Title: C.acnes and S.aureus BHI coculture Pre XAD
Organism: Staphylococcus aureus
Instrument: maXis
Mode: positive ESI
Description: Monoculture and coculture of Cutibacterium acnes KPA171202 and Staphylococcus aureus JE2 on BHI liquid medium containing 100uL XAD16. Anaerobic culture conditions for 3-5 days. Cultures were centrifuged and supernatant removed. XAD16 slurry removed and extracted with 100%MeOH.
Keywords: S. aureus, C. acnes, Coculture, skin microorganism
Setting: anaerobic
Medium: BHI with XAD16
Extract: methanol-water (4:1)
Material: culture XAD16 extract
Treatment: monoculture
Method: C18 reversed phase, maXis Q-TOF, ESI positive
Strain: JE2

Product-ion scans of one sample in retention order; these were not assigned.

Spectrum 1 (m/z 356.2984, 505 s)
109.1030[9],115.0048[8],119.0545[12],131.0531[8],133.0703[23],137.0977[15],137.1294[8],147.0823[16],154.1233[6],155.1241[7],165.0909[32],169.0768[8],182.1165[100],183.1040[8],183.1219[18],200.1288[74],201.1319[11],206.1225[6],224.1227[11],242.1450[7],294.2456[7],312.2512[23]

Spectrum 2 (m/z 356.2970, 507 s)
119.0521[20],133.0659[18],137.0948[17],137.1197[11],147.0832[18],151.0724[17],153.0868[13],154.1170[17],164.1020[10],165.0912[11],182.1150[75],183.1194[11],200.1257[100],201.1264[12],206.1107[11],224.1336[14],242.1361[15],294.2365[9],310.1029[8],312.2541[17],313.2634[13],315.2713[10]

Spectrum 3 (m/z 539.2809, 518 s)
121.0998[7],136.0755[8],153.0937[7],165.0902[74],183.1024[54],195.0664[7],201.1135[19],207.1487[7],225.1124[100],226.1107[8],243.1208[16],281.2932[7],282.2760[15],283.2897[7],285.1373[7],307.1102[12],321.1315[9],349.1307[7],367.1390[12],368.1309[10],479.2742[6],539.2831[22]

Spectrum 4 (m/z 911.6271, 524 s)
155.0846[4],175.1327[4],177.0279[4],181.0202[4],229.1606[7],233.1763[4],240.1367[5],244.1264[4],330.1108[4],341.3033[5],359.1321[4],392.1987[4],423.0984[4],437.1855[4],440.2602[5],454.2242[4],547.2195[4],551.4996[4],552.1987[5],552.2748[6],587.2739[4],911.6235[100]

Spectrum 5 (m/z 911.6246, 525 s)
111.0848[3],123.0420[3],177.1177[3],185.0918[3],199.0854[3],202.0909[4],244.1302[3],285.2512[3],291.0986[4],296.1992[6],313.0280[3],331.1820[3],344.1789[5],356.0962[3],407.2333[3],472.2977[3],551.5044[3],562.2809[3],791.4040[3],909.4393[3],909.6047[7],911.6267[100]

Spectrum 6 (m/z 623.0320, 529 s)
289.9443[6],290.9264[4],291.9391[5],309.9524[4],329.9604[4],331.9538[10],333.9516[4],351.9619[6],353.9551[5],393.9699[20],395.9668[4],413.9761[12],415.9730[15],455.9878[20],457.9846[8],475.9924[23],477.9886[37],478.9892[6],540.0063[100],541.0068[10],558.0177[31],623.0320[98]

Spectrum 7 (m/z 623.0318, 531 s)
269.9364[4],287.9498[5],289.9429[8],329.9585[5],331.9541[11],333.9493[4],351.9607[9],353.9562[5],373.9635[4],393.9709[24],413.9776[18],415.9734[13],455.9860[21],457.9837[6],475.9948[23],477.9888[43],478.9843[4],540.0065[98],541.0115[13],558.0150[37],559.0225[4],623.0313[100]

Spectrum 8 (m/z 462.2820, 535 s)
127.0367[5],137.0568[6],164.1167[8],168.0666[5],170.0638[6],181.1225[37],190.1243[12],208.1331[50],216.1002[18],226.1438[37],229.1536[8],288.1281[6],290.1361[17],291.1461[7],291.2007[7],350.1600[12],351.1599[7],402.2572[31],403.2673[10],418.1924[9],459.3260[7],462.2821[100]

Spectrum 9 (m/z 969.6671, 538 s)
172.0557[3],177.0851[3],215.1395[4],219.9980[3],230.1671[3],233.1727[7],339.2270[3],350.0743[3],379.1056[3],424.2517[3],427.2126[3],487.2038[3],546.2957[3],587.5405[3],642.2160[3],643.1702[3],909.0234[4],967.6205[5],969.6661[100]

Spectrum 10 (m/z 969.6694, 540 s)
127.0870[3],218.1671[2],221.1326[2],229.1516[3],233.1726[3],245.1121[4],337.1873[3],455.2717[4],479.1586[2],506.1865[2],530.2415[2],535.3677[2],625.3425[2],967.4877[4],967.6545[6],969.6639[100]

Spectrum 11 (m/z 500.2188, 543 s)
99.0840[8],108.0578[6],109.0638[7],112.0838[8],115.0841[5],125.0763[10],129.0671[5],157.1503[7],167.0804[6],170.0599[8],186.0582[6],190.1161[6],201.1221[6],203.1779[5],231.0772[5],261.0606[10],274.0367[6],369.1235[100],370.1310[21],371.1182[5],485.3240[8],497.2632[8]

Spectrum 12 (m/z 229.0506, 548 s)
107.0607[5],114.0910[3],117.0390[3],124.0877[5],131.0596[3],136.1079[4],148.0847[15],149.0858[4],150.0704[4],155.0597[7],156.0254[4],168.0770[4],183.0902[100],184.0960[4],189.1114[4]

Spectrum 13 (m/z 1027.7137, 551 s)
99.0801[3],155.0813[2],155.1100[2],233.1819[3],235.1293[2],276.1280[2],326.2153[3],328.2127[3],330.2006[2],371.1580[2],391.2155[3],455.2700[3],473.2729[2],507.1693[2],521.3273[2],532.2191[2],560.2474[2],583.3209[7],586.3429[2],689.2059[2],828.4316[4],1027.7094[100]

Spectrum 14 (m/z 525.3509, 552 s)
102.0600[7],117.0895[13],132.0961[8],149.0070[7],151.0426[6],175.1310[10],207.1427[7],209.1230[6],209.1503[6],255.1634[13],256.1353[6],313.1970[6],331.2103[11],389.2530[24],390.2493[6],445.2632[6],447.2921[23],503.3156[9],505.3297[8],506.3590[9],523.3759[7],525.3480[100]

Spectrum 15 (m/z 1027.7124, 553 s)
117.0921[2],166.0773[3],175.1345[4],179.1092[2],215.0829[3],229.1540[4],240.0406[2],241.1025[3],245.1120[4],249.0734[2],305.1703[2],373.1925[2],389.1853[2],455.2622[3],566.2881[2],621.3914[2],696.2472[3],803.0049[2],827.4272[6],828.4250[3],1025.5359[4],1027.7084[100]

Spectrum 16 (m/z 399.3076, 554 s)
95.0873[5],107.0527[4],107.0845[4],116.0723[4],120.0890[4],147.0802[5],158.1148[4],161.1374[4],198.0609[5],211.1082[4],234.1149[6],252.1160[4],263.0851[5],271.1095[5],291.1680[15],336.2317[16],359.2143[4],383.1425[6],384.1514[9],397.2294[9],397.2910[8],399.3073[100]

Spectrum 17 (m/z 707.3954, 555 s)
110.0380[6],110.0591[6],123.0479[6],133.0864[7],162.0963[7],226.0960[6],235.1219[8],244.1290[6],247.0945[7],250.9791[7],306.1111[6],307.0277[6],337.1655[13],357.1812[6],379.1673[7],399.1292[10],406.2202[6],500.9939[7],607.3579[6],647.3761[16],705.3412[6],707.4000[100]

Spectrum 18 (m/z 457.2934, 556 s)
105.0727[3],120.0549[3],145.1080[3],152.0574[3],165.0906[10],172.0800[4],176.0634[5],179.0845[4],181.1187[4],182.1261[4],195.0985[3],196.0931[3],202.0744[3],227.1071[5],249.0758[3],260.1443[3],282.0771[3],320.1012[3],340.2528[3],439.2166[3],457.2919[100]

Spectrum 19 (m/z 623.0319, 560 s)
269.9396[4],287.9488[5],289.9438[7],290.9273[4],329.9603[5],331.9547[12],351.9604[9],353.9562[4],393.9704[24],395.9684[4],413.9781[17],415.9718[12],455.9899[21],457.9838[7],475.9945[24],477.9895[39],478.9884[5],540.0071[100],541.0095[9],558.0172[34],559.0207[4],623.0320[91]

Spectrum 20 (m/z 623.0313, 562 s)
269.9388[4],287.9481[4],289.9437[5],291.9390[4],331.9541[12],351.9591[7],353.9557[4],373.9661[4],393.9712[20],413.9774[14],415.9722[11],455.9874[17],457.9846[6],475.9937[19],477.9900[38],478.9886[4],540.0057[100],541.0086[11],558.0178[30],623.0328[89]

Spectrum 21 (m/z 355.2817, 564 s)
96.9972[5],112.0725[5],119.0524[8],122.1096[4],133.0677[6],138.0821[4],140.0724[4],147.0806[5],149.0635[11],161.1038[4],168.1042[4],197.1266[5],197.1673[5],212.1411[4],222.1221[4],225.0863[4],245.0613[5],254.1415[4],263.0268[7],315.2629[4],353.3570[4],355.2816[100]

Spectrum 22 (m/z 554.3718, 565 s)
117.0900[17],143.1156[5],175.1328[8],176.0701[5],233.1712[11],245.1122[11],266.1419[5],282.2788[4],313.1972[6],331.2031[9],371.2431[5],389.2450[14],429.2816[5],447.2956[8],487.3288[5],505.3255[6],506.3453[8],535.2930[5],551.6340[13],552.3137[5],552.6306[5],554.3696[100]

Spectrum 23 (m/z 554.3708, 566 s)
117.0903[11],132.1011[4],155.1124[4],175.1360[7],223.0645[5],233.1783[10],273.0558[4],306.1388[5],313.1940[7],331.2091[7],371.2372[6],389.2534[11],423.2149[4],447.2874[11],448.2818[5],505.3404[19],506.3294[4],511.2556[6],551.3519[6],551.6389[7],552.6323[5],554.3711[100]

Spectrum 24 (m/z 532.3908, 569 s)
104.0649[8],119.0832[36],133.0626[14],133.1044[10],150.0184[9],155.0803[8],157.1214[18],175.1283[21],188.0703[17],233.1754[9],245.1607[8],257.1501[16],259.0767[12],273.1708[9],287.1629[9],325.1547[8],349.2107[8],365.1185[12],422.2115[8],473.2656[8],489.2665[16],532.3915[100]

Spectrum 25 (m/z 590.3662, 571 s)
161.0964[9],216.1399[13],234.1501[33],235.1342[12],244.1392[14],250.1390[7],262.1481[33],280.1545[49],310.3111[17],311.2563[8],358.1968[12],418.2175[8],427.2503[16],470.3308[11],474.2868[15],478.2494[12],530.3418[57],531.3492[20],587.5489[55],588.3505[17],588.5496[47],590.3666[100]

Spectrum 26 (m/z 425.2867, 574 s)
113.0358[2],133.0659[2],135.1157[2],146.0281[2],153.0989[2],155.0697[3],162.1270[2],168.0698[2],168.1187[2],170.1771[2],179.0018[2],189.0219[3],193.1012[2],228.9960[3],267.2056[2],282.0700[2],301.1429[3],324.3250[15],362.1600[2],396.3143[1],423.2453[2],425.2863[100]

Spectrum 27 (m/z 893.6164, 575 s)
157.1216[4],173.1365[3],229.1562[4],231.1342[5],239.0912[3],255.1450[3],295.1914[3],309.1905[3],384.1924[3],403.1920[3],416.0849[3],437.3013[3],518.2247[3],528.9918[4],891.6094[5],893.6146[100]

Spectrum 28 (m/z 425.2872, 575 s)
139.0626[1],173.0780[1],182.9951[2],183.1522[2],188.0702[2],193.0853[1],197.0122[3],215.1049[2],229.0062[3],232.9934[2],249.1600[2],251.0844[2],266.0734[2],266.1455[1],295.1411[2],324.3256[19],325.3299[2],381.2274[2],381.2826[2],423.1435[2],423.2711[3],425.2873[100]

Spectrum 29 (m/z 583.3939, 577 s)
117.0938[13],175.1337[27],187.1079[9],265.1549[11],309.1344[12],331.2146[12],335.1896[32],336.1976[10],363.2593[21],389.2486[16],409.2765[30],410.2664[10],421.2567[70],422.2591[14],423.2876[14],447.2933[13],497.3504[18],521.4081[15],558.0192[52],580.6033[13],581.3298[15],583.3949[100]

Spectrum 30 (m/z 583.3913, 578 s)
117.0906[11],175.1326[14],233.1756[12],281.1382[6],311.1622[6],314.2040[6],331.2100[8],353.2088[8],367.2288[9],371.2344[6],389.2527[15],421.2547[23],429.2821[6],447.2950[13],448.3045[5],505.3305[15],521.4020[7],526.3707[6],558.0158[28],563.3714[6],581.4083[7],583.3942[100]

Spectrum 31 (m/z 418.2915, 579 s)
96.0478[4],111.1185[4],120.0840[5],121.0785[5],146.1056[4],151.0789[4],171.0168[6],179.1444[4],210.0945[5],210.1166[4],235.1728[4],254.9580[4],260.9612[4],291.1749[6],304.1513[7],306.1699[15],336.2331[11],337.2333[5],374.1917[5],375.1700[6],381.2888[23],418.2912[100]

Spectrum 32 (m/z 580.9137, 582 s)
115.0736[14],117.0933[20],157.1181[25],175.1324[51],186.1198[14],233.1735[50],251.1423[13],264.1792[13],313.1972[41],331.2090[40],371.2402[13],389.2497[100],390.2547[18],429.2882[28],447.2908[100],448.2877[14],503.3233[25],505.3399[49],506.3353[27],521.3848[19],561.3607[18],563.3730[14]

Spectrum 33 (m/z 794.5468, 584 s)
130.1010[3],132.1031[20],136.0604[5],136.0919[2],369.1526[2],383.1452[2],439.2045[7],440.1950[3],495.2659[59],496.2680[22],497.2605[5],551.3277[100],552.3304[35],553.3326[7],607.3914[89],608.3927[39],609.4019[7],663.4528[59],664.4572[35],665.4584[7]

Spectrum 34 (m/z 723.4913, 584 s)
439.2029[7],440.2086[3],495.2675[39],496.2709[14],497.2718[3],551.3302[45],552.3357[14],553.3365[3],607.3932[31],608.3962[15],609.4064[3],663.4582[17],664.4630[7],685.4384[100],686.4410[25]

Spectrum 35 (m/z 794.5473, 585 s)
129.1063[2],132.1023[23],136.0630[2],439.2039[9],495.2675[50],496.2710[19],497.2751[4],551.3291[100],552.3342[31],553.3411[6],607.3914[98],608.3955[40],609.3964[7],663.4560[60],664.4581[22],665.4614[5],753.3503[2]

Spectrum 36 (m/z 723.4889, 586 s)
439.2032[10],495.2661[43],496.2705[13],497.2712[3],551.3278[45],552.3323[18],553.3369[4],607.3904[38],608.3925[16],609.3995[2],663.4553[18],664.4561[7],665.4620[2],685.4359[100],686.4406[25]

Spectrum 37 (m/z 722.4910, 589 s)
383.1418[2],439.2031[17],440.2064[3],495.2645[88],496.2694[25],497.2706[3],551.3279[91],552.3316[31],553.3355[7],607.3902[72],608.3926[30],609.3962[6],663.4528[37],664.4566[15],665.4558[4],685.4344[100],686.4413[5]

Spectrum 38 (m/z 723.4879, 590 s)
439.2038[12],440.2073[4],495.2661[61],496.2699[21],497.2724[4],551.3276[60],552.3323[22],553.3364[3],607.3901[45],608.3926[19],609.3983[4],663.4506[24],664.4528[11],665.4599[3],685.4340[100],686.4371[26]

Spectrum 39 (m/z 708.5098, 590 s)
147.0751[6],169.1318[4],244.1310[16],253.0735[4],265.1065[4],299.0699[4],363.1832[4],367.2043[4],439.2050[23],440.2130[9],495.2693[100],496.2696[31],497.2652[6],551.3273[84],552.3295[38],553.3351[10],607.3970[93],608.3951[40],663.4562[51],664.4611[17],665.4494[4],708.5158[6]

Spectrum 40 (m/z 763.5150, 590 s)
98.0728[8],100.1135[7],101.0727[100],102.0767[5],102.0915[19],103.1245[4],104.0741[3],132.1038[4],133.0884[2],225.1403[2],337.1694[3],374.2104[2],417.1481[2],495.2683[20],496.2751[5],551.3329[13],552.3347[6],607.3954[15],608.3972[8],663.4534[9],664.4723[7],761.5745[3]

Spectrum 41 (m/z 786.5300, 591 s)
105.0706[3],122.0956[3],123.0927[4],124.0866[100],125.0826[30],126.0822[4],439.2002[3],440.2069[2],495.2685[18],496.2610[5],551.3297[14],552.3277[6],553.3391[3],607.3907[17],608.3992[6],663.4527[9],664.4599[5],665.4642[2]

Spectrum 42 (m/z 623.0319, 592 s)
269.9376[5],287.9469[5],289.9459[7],291.9403[5],331.9545[13],333.9515[5],351.9614[11],353.9543[4],373.9648[5],393.9710[23],395.9669[4],413.9770[11],415.9729[14],455.9887[19],457.9846[7],475.9944[24],477.9894[40],540.0067[100],541.0111[11],558.0170[30],559.0211[5],623.0307[89]

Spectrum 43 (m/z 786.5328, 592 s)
105.0664[2],122.0977[7],123.0941[3],124.0880[100],125.0843[28],126.0614[2],126.0781[2],184.0741[2],439.2097[2],495.2682[19],496.2701[12],497.2784[2],551.3292[19],552.3347[8],553.3433[3],607.3923[14],608.3985[7],609.4140[2],663.4601[6],664.4612[4],665.4679[3]

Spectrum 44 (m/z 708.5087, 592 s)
147.0772[4],194.1407[4],227.1040[9],244.1290[23],363.1779[4],366.1972[7],383.1416[6],439.2043[23],495.2643[100],496.2679[26],497.2769[5],551.3240[90],552.3292[42],553.3394[9],607.3870[62],608.3926[36],609.4068[6],663.4511[42],664.4539[24],665.4587[6],666.4570[5],708.5073[8]

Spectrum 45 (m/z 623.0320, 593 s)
287.9461[4],289.9449[4],291.9410[4],331.9536[10],351.9607[6],353.9572[4],393.9712[19],413.9760[13],415.9708[11],455.9868[17],457.9816[7],475.9922[19],477.9885[33],478.9843[4],540.0045[100],541.0068[12],558.0146[32],559.0171[4],623.0307[100]

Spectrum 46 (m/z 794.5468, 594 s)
132.1030[21],439.2035[14],440.2057[5],495.2661[75],496.2708[27],497.2749[3],551.3300[100],552.3317[41],553.3392[6],607.3915[95],608.3948[35],609.3939[8],663.4529[63],664.4553[28],665.4616[8]

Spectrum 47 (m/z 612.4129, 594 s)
117.0891[8],175.1310[14],176.1364[8],186.1301[6],233.1757[8],234.1794[6],262.1484[5],290.1476[8],313.1990[12],331.2117[11],332.2027[5],389.2501[24],429.2927[7],447.2910[21],448.3013[6],505.3380[16],558.0063[5],563.3710[6],564.3795[8],609.3437[4],610.3300[5],612.4169[100]

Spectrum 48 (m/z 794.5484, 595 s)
132.1019[27],439.2028[11],440.2110[3],495.2651[76],496.2679[21],497.2729[5],551.3287[99],552.3357[33],553.3356[6],607.3906[100],608.3951[33],609.3962[8],663.4543[66],664.4586[32],665.4549[6]

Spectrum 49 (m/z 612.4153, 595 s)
115.0789[4],117.0923[11],175.1332[9],186.1227[5],233.1771[14],255.1526[6],291.2149[4],308.1539[5],313.1989[9],314.2036[5],331.2078[7],371.2379[4],389.2495[21],390.2579[7],429.2772[4],447.2936[17],448.2942[5],503.3178[5],505.3338[20],506.3395[4],563.3751[10],612.4119[100]

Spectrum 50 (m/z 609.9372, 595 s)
117.0914[71],157.1237[35],175.1354[98],233.1761[100],255.1539[29],291.2215[35],308.1505[41],313.2039[20],331.1965[25],371.2377[20],387.2371[16],389.2516[68],390.2560[36],445.2773[19],447.2929[86],448.2975[17],495.2629[40],505.3307[56],506.3456[19],563.3757[36],607.3755[18],608.3442[19]

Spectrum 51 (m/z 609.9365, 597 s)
117.0900[63],175.1338[59],176.1385[21],186.1232[30],215.1439[27],233.1733[61],255.1509[20],291.2139[31],308.1481[23],313.1971[38],331.2094[43],371.2454[19],389.2509[58],447.2909[78],448.2911[29],496.2922[19],505.3359[100],506.3333[17],545.3760[21],563.3804[66],564.3793[19],608.4049[31]

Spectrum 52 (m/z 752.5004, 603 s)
118.0859[6],133.0944[6],157.0924[6],185.1245[6],359.0864[6],439.2007[23],495.2620[84],496.2744[35],551.3306[100],552.3225[43],553.3297[9],579.3152[7],591.2368[6],605.2223[6],607.3913[82],608.3953[45],609.4017[9],621.4057[6],663.4560[56],664.4575[19],685.4332[18],749.5364[10]

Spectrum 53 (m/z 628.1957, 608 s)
167.0582[8],223.0639[74],224.0661[12],225.0444[48],226.0431[11],266.1371[10],281.0513[10],285.0103[56],286.0110[11],297.0806[12],299.0614[81],300.0601[23],303.0191[29],355.0692[100],356.0684[42],357.0640[16],359.0282[42],360.0254[10],371.1032[17],373.0824[13],429.0825[8],463.3008[7]

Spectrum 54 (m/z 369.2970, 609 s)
98.1041[3],105.0697[3],139.0400[4],153.0715[4],203.0268[4],228.0884[3],234.1177[3],243.0574[3],253.1080[3],268.9827[3],282.2834[3],285.0073[3],324.3675[3],327.0738[3],367.2817[3],369.2957[100]

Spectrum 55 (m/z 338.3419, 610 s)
97.0666[8],139.0930[7],185.0625[7],191.1622[9],193.0995[7],224.0486[6],224.1222[100],224.1860[11],225.1022[13],225.1270[12],277.1351[8],294.1757[8],336.2468[43],336.3133[7]

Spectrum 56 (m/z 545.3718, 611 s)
99.0719[51],115.0765[31],117.0950[33],119.0835[30],157.1223[100],164.0819[31],215.1671[47],229.1348[32],353.2217[37],371.2607[47],372.2276[51],429.2569[31],432.2238[35],482.3487[38],483.3785[54],487.3192[35],527.3437[35],543.2650[43],543.3080[35],543.3791[73],543.4199[47]

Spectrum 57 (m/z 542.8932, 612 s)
99.0819[64],99.0959[55],115.0812[54],157.1273[100],171.1206[37],175.1415[52],183.0652[48],215.1653[56],240.1998[39],245.1142[43],256.2618[100],296.2263[39],311.2949[98],320.1032[39],325.2689[42],370.2616[45],371.2424[77],430.2767[39],482.3645[60],482.3977[42],540.5545[70],541.3214[41]

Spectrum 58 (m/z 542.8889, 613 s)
117.0887[16],153.0901[15],156.0595[19],157.1251[100],175.1389[23],183.0711[18],221.0822[16],229.1501[15],233.1670[21],240.1316[18],256.2701[21],258.1300[33],284.2960[18],311.3138[23],313.1985[15],353.2296[15],370.2759[39],371.2424[23],429.2909[19],482.3784[26],483.3687[16],540.5469[23]

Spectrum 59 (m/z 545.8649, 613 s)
100.0849[12],119.0842[17],157.1166[25],177.0876[36],183.0646[22],207.1014[14],233.2001[14],293.1240[13],353.1907[16],353.2272[13],429.3008[14],503.2478[13],543.3159[15],543.4072[15],543.4313[19],544.3054[25],545.8704[100]

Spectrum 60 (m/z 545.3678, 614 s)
117.0878[4],157.1217[14],170.0601[3],177.0872[8],183.0641[4],184.0696[3],193.1180[5],197.1297[3],293.1761[9],300.1922[3],309.2174[4],370.2572[5],371.2365[4],429.2925[7],459.2686[4],487.3280[4],494.0061[5],543.3026[5],543.3552[5],543.3908[6],543.4432[5],545.3666[100]

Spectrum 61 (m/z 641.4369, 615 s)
117.0924[9],124.0879[6],175.1315[15],233.1724[8],234.1775[5],262.1449[6],278.1373[5],280.1553[23],281.1533[6],285.0986[5],298.1650[9],331.2096[9],371.2411[4],389.2514[19],447.2921[23],448.3012[8],477.3186[11],505.3384[17],506.3352[7],563.3801[15],621.4237[8],641.4365[100]

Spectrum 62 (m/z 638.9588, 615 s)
117.0908[54],124.0856[41],157.1214[44],175.1321[74],186.1224[21],233.1734[29],255.1614[27],280.1548[59],291.2206[22],313.1966[28],331.2076[54],335.1940[26],389.2483[89],447.2930[100],448.2980[20],459.2593[20],477.3152[34],503.3119[20],505.3332[72],506.3358[25],563.3760[42],621.4205[37]

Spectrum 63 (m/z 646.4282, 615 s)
132.1057[10],216.1402[8],234.1540[11],235.1401[10],244.1413[8],262.1435[16],280.1555[37],347.1387[19],403.2008[87],404.2092[18],414.2637[8],459.2670[53],460.2681[25],474.2844[17],515.3227[20],516.3322[9],526.3860[13],534.3007[9],586.4116[43],587.4138[11],644.4066[10],646.4263[100]
